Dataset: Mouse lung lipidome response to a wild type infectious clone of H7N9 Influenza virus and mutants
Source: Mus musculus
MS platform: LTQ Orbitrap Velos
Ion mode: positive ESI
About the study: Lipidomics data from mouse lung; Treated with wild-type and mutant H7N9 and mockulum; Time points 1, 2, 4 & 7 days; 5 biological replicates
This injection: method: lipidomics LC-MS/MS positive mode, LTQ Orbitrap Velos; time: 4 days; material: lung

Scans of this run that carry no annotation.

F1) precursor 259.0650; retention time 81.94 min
mz,intensity
241.0645,100
217.0606,73
242.1474,66
199.0805,57
213.0940,16
227.1513,15
156.9918,14
143.1290,12
215.2534,12
129.0790,12
203.0672,11
185.0216,10
185.9377,9
216.1577,9
175.2032,8
200.0371,8
171.0986,7
83.0337,7
201.1185,7
189.1608,7
119.1496,7
146.0840,6
165.1257,6
223.0676,5
169.0305,4
149.0300,4

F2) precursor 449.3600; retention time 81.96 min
mz,intensity
291.1168,100
290.1601,90
141.0362,69
431.3249,67
142.0748,51
289.0839,37
309.2294,33
308.2383,28
99.0895,26
389.2758,21
143.0313,13
432.3645,9
391.3005,8
307.1435,7
433.1729,7
361.2618,7
430.3289,5
407.3164,5
413.3894,5
349.2327,4

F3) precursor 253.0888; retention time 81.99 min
mz,intensity
168.9842,100
108.9267,67
132.9631,22
211.0311,20
126.9373,14
116.9682,9
195.0360,7
100.1124,5
109.1014,5
123.0805,4
150.9738,4

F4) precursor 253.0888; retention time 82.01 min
mz,intensity
210.9953,100
235.1765,70
195.0496,16
193.0504,14
217.1870,13
169.0537,8
207.2037,6
197.1616,4
211.8476,4
179.1777,4

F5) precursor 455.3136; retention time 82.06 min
mz,intensity
437.3230,100
438.3678,52
395.3157,49
325.2218,28
419.3188,19
381.1995,19
315.3036,19
329.1912,19
367.2511,19
397.2447,17
209.1369,16
267.1355,14
446.7820,12
413.2765,11
253.2526,10
337.2165,10
399.2292,10
396.4757,9
297.1895,9
123.0399,9
307.1499,9
323.3044,8
411.2763,8
309.1152,7
181.1260,7
251.1242,7
311.2890,7
193.1216,7
377.1675,6
356.3326,6
293.2259,6
237.1233,6
269.1970,6
414.1161,6
221.0577,6
404.4100,6

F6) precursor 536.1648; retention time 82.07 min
mz,intensity
299.0620,100
281.0514,77
149.0450,56
415.0370,47
344.9767,24
359.0289,16
417.8569,15
167.0555,13
476.8712,13
221.0843,11
341.0182,11
223.0636,10
239.0948,6
100.1124,6
326.9657,6

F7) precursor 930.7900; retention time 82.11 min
mz,intensity
912.8909,100
913.8002,53
871.0203,38
594.4951,30
871.8390,23
631.8464,17
603.7988,17
899.1014,16
782.6998,13
629.5762,13
856.8899,12
656.4204,12
698.5145,12
650.0726,12
873.1399,11
874.0142,11
870.2712,11
547.4590,10
736.9364,9
747.8563,9
838.6787,9
895.1119,9
888.7643,9
795.7676,8
283.2834,8
739.8950,8
605.7302,8
809.6418,8
796.8206,8
898.4565,8
510.3452,8
697.7610,8
818.5305,8
799.7925,8
790.5358,7
784.6069,7

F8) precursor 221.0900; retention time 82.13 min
mz,intensity
221.0882,100
118.9839,34
161.0308,29
179.0415,8
104.9682,3
132.9995,2
116.9683,2
160.9269,2

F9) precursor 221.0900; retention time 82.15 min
mz,intensity
203.1612,100
161.0754,45
179.1545,23
123.0639,13
204.0680,12
165.0847,12
137.1570,12
133.0702,9
162.0661,9
131.0472,7
178.0898,7
180.0246,7
147.1599,6
149.1276,6
143.1298,5

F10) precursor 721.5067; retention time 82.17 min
mz,intensity
184.0734,100
185.0771,12
129.0634,5
107.9816,4
223.9807,4
100.1124,4
351.8536,4

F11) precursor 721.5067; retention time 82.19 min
mz,intensity
703.6478,100
661.5300,58
663.5155,37
591.3969,29
704.6101,28
184.0671,18
703.0430,17
469.4190,16
477.4394,16
647.5217,15
603.4534,15
685.3228,13
621.6240,12
686.8796,12
501.3512,11
395.2582,11
547.4529,11
623.6489,10
633.6412,10
675.5712,10
664.6117,10
689.4750,9
343.1776,9
531.3221,9
677.6624,9
561.2965,9
589.2982,8
415.3260,8
676.7770,8
431.3775,8
419.4810,8
515.6121,7
423.2436,7
595.5308,7
505.4106,7
263.1776,7

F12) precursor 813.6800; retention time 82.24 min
mz,intensity
183.9884,100
795.7603,41
628.6182,13
753.6172,7
795.1229,7
754.7661,5

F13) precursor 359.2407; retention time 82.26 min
mz,intensity
341.2957,100
342.2224,70
299.2000,33
271.1508,23
317.1182,20
314.2412,16
137.1579,15
259.2157,13
237.0868,12
323.2418,12
313.3461,11
301.2972,11
211.0702,10
247.2551,9
264.2807,9
269.2798,9
297.1758,9
324.2212,9
285.1718,9
283.2540,9
207.1634,8
197.0383,8
315.2227,8
135.0592,8
295.2100,8
205.2135,8
155.0295,8
241.0742,7
133.1129,7
270.2151,7
193.1384,7
231.2399,6
263.3212,6
163.0840,6
300.1835,6
325.2349,6

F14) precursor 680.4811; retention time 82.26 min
mz,intensity
606.3801,100
550.3159,74
100.1122,62
662.4406,25
512.2628,14
549.3123,12
568.3252,12
605.3730,9
123.0806,8
475.6999,8
190.8140,8
113.0598,7
304.8505,7
333.2834,7
612.4811,7
243.8041,7
102.9506,7
122.9197,7
431.9862,7
640.7734,7
673.9546,6
273.8167,6
331.7481,6

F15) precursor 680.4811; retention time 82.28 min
mz,intensity
662.5073,100
624.4603,33
663.4681,29
627.0724,14
645.2638,10
622.6202,9
620.2991,8
644.3576,4
423.2126,4

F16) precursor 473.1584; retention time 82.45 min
mz,intensity
195.0359,100
237.0828,32
116.9682,19
417.2182,13
103.0755,10
361.1568,9
267.1201,6
100.1123,5
123.0417,5

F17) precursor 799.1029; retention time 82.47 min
mz,intensity
184.0733,100
429.0656,35
146.9810,14
100.1122,14
739.5607,13
593.5818,12
314.9237,11
181.0843,9
185.0773,7
253.1420,7
709.2833,7
306.9004,7
770.5980,6
518.3253,6
780.7509,6
581.7928,6
606.5494,6
503.6041,6
158.9665,5
353.7754,5
96.0533,5

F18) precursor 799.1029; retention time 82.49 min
mz,intensity
781.8616,100
739.6637,100
740.6278,57
780.8239,53
183.9937,34
755.6733,31
738.9357,19
657.6500,19
763.6299,16
667.6779,16
711.7404,14
605.3087,14
553.4739,13
547.3535,13
711.0294,12
737.6792,12
669.5051,12
428.8586,12
658.6536,11
762.9326,11
682.4701,10
699.5967,10
725.5645,9
741.5486,9
704.6901,8
756.9946,8
551.5502,8
535.5148,8
722.5815,7
255.1398,7
683.6447,7
616.9829,7
727.7214,7
771.7944,7
577.4252,7
726.8522,7

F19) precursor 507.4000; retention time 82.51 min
mz,intensity
489.5031,100
462.3965,66
447.2990,30
450.0443,23
490.3707,16
449.3088,15
448.4196,12
461.4998,11
419.2926,11
471.4568,10
472.4749,6
351.4304,5
253.2174,5
433.3807,5
465.6851,5
445.4563,5
393.3872,4
477.4819,4
377.3084,4
293.2925,4

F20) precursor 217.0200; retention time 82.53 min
mz,intensity
157.1794,100
199.1561,80
173.1004,72
176.0695,65
155.0915,54
158.0435,31
175.1565,25
200.1980,18
111.0975,13
147.1525,13
159.0220,10
189.1626,9
185.1524,7
171.1065,7
115.0724,7
174.1539,6
181.0906,5

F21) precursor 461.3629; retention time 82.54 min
mz,intensity
149.0234,100
255.1200,10
100.1124,8
387.1696,7
123.0417,5
181.0838,5

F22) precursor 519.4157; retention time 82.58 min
mz,intensity
501.4696,100
459.4284,35
502.3928,30
500.8434,25
461.4133,24
445.3789,22
503.3832,21
420.4081,19
483.3359,14
313.1941,13
477.1115,13
474.3850,12
389.3566,11
255.2484,9
425.3793,9
431.1237,9
473.3791,9
443.3890,9
253.1966,8
458.5111,8
487.3214,8
475.4780,8
403.3018,7
385.3124,7
405.4656,7
291.2454,7
417.4895,7
329.2823,6
387.3238,6
484.4319,6
429.4062,6
462.4093,6
239.1569,6
321.3315,5
271.1487,5
195.0679,5

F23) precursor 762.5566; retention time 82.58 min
mz,intensity
100.1123,100
184.0733,85
551.3284,14
607.3911,10
495.2659,8

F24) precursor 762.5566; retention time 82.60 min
mz,intensity
663.4977,100
184.0333,16
744.7285,8
607.4310,8

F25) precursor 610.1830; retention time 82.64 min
mz,intensity
355.0700,100
285.0098,31
221.0843,26
299.0621,20
149.0449,18
281.0513,15
239.0949,14
400.9849,12
415.0364,10
283.2635,9
418.9956,7
344.9767,6
266.9993,4
100.1122,4

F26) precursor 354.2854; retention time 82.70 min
mz,intensity
103.0796,100
175.0461,64
337.2347,28
336.4160,7

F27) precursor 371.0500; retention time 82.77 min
mz,intensity
195.0361,100
116.9682,15
329.0078,11
310.9972,11
268.9501,8
371.0551,6
353.0441,4

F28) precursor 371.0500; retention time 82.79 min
mz,intensity
259.1071,100
328.9626,97
355.0247,58
353.1500,53
146.9883,27
241.0713,27
129.0226,25
195.0073,22
311.1257,16
268.2015,12
354.1899,9
352.2586,9
313.0820,8
294.9070,8
110.9883,8
297.1195,5
255.0890,5
310.3707,5
252.9937,4
325.3488,4

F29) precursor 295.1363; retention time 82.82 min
mz,intensity
237.0538,100
277.1622,84
235.0732,23
259.2388,12
123.1086,9
249.2433,9
267.2214,7
253.1405,7
177.1964,6
137.0871,6
149.1435,6
207.0289,6
179.0342,5
159.0939,4
182.9624,4

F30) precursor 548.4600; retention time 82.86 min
mz,intensity
530.4707,100
531.4000,48
449.3954,45
512.4805,26
475.4511,25
490.2986,25
488.3402,21
418.2729,16
448.4466,16
513.3195,13
529.5243,13
306.1815,12
487.3825,11
503.4589,11
417.3872,11
489.3724,10
461.2821,9
305.1693,8
342.2377,8
474.3356,7
514.4024,7
460.3484,7
175.1353,6
324.2304,6
366.1779,5
504.3665,5
515.5129,5
405.2359,5
491.3216,5
507.2895,5
493.4779,5
539.3975,5
349.2760,4
516.7637,4
222.1154,4
341.3640,4

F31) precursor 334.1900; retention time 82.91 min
mz,intensity
317.2115,100
316.2336,74
171.0994,30
100.9586,29
115.0934,27
99.0354,22
97.0700,21
167.0140,20
109.1115,18
123.0670,15
169.0748,15
113.0249,14
274.1900,14
276.1595,12
267.0914,12
111.1194,12
149.0514,11
299.1080,10
292.0487,10
131.0678,9
125.0663,9
139.1242,9
187.1394,8
288.2169,8
141.1212,8
137.0836,7
129.0862,7
298.2526,7
257.2258,6
157.1202,6
153.0863,6
165.0809,5
306.2855,5
202.1873,5
241.2606,5
285.2454,5

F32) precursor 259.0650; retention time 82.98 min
mz,intensity
241.2147,100
217.0353,46
242.2484,26
156.9955,22
199.0351,18
231.1020,11
216.1147,11
203.1655,11
175.1937,10
185.1427,8
200.1937,7
189.1571,6
153.0663,6
227.2845,6
121.1179,6
165.0809,5
145.1214,5
213.0539,5
201.1646,4
240.1966,4

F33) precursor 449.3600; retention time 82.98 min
mz,intensity
449.3589,100
149.0234,12
109.1012,11
123.1171,9
431.3128,9
150.0272,8
100.1125,8
97.1017,7
137.1326,5
381.7134,5
361.3173,5
151.1486,5
364.7344,4
95.0856,4
177.1608,4
277.1338,4
358.1399,4
181.9154,4
172.1831,4
112.1241,4
229.8710,4
285.9941,4
354.7428,4

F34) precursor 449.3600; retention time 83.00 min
mz,intensity
290.1102,100
291.0980,91
141.0514,83
431.3445,77
142.0694,71
449.3637,43
289.0595,41
309.1600,32
308.1288,30
389.2228,28
85.0729,23
143.0861,20
99.1355,19
307.2642,13
433.0656,12
361.2795,9
413.3389,8
432.2713,7
391.2937,7
148.9105,6
333.2659,5
149.9623,5
403.3126,5
335.2118,5
151.0502,4

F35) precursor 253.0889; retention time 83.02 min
mz,intensity
210.9477,100
235.1280,49
195.0083,20
192.9731,14
217.1177,13
168.9244,7
123.0810,5
207.1385,5
235.8661,5

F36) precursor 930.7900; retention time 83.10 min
mz,intensity
912.7532,100
913.8578,32
828.9514,24
784.7091,23
594.6418,14
816.7052,14
742.7936,13
631.6720,12
697.6519,11
769.8888,11
794.5769,11
842.6571,11
627.0469,10
530.6134,10
870.6926,9
762.6588,9
790.6627,9
566.4574,8
624.8077,8
843.2822,8
888.3751,8
558.5280,8
370.2637,8
847.6997,7
812.3695,7
631.0222,7
675.5996,7
895.8210,7
603.7783,7
565.6487,7
852.9883,7
718.8221,7
545.6189,7
800.6606,6
474.5472,6
915.3728,6

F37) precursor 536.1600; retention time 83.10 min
mz,intensity
299.0622,100
281.0515,74
415.0372,59
149.0450,43
476.8707,20
359.0291,16
344.9765,12
221.0848,11
503.1077,11
167.0556,11
417.8575,11
341.0187,9
223.0638,9
239.0954,6
100.1123,5

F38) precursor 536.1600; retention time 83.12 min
mz,intensity
519.0496,100
503.0862,36
281.0303,20
517.4929,5

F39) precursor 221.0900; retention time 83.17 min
mz,intensity
221.0880,100
118.9838,33
161.0307,29
179.0414,9
104.9682,3
116.9682,2
132.9995,2
160.9269,2

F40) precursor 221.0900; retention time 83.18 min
mz,intensity
203.1820,100
161.0873,37
193.2318,18
204.1482,14
179.1367,13
163.1520,13
151.1079,9
133.1473,8
137.1758,7
165.0845,7
125.0384,6
109.0960,5
162.0294,5
149.1808,4
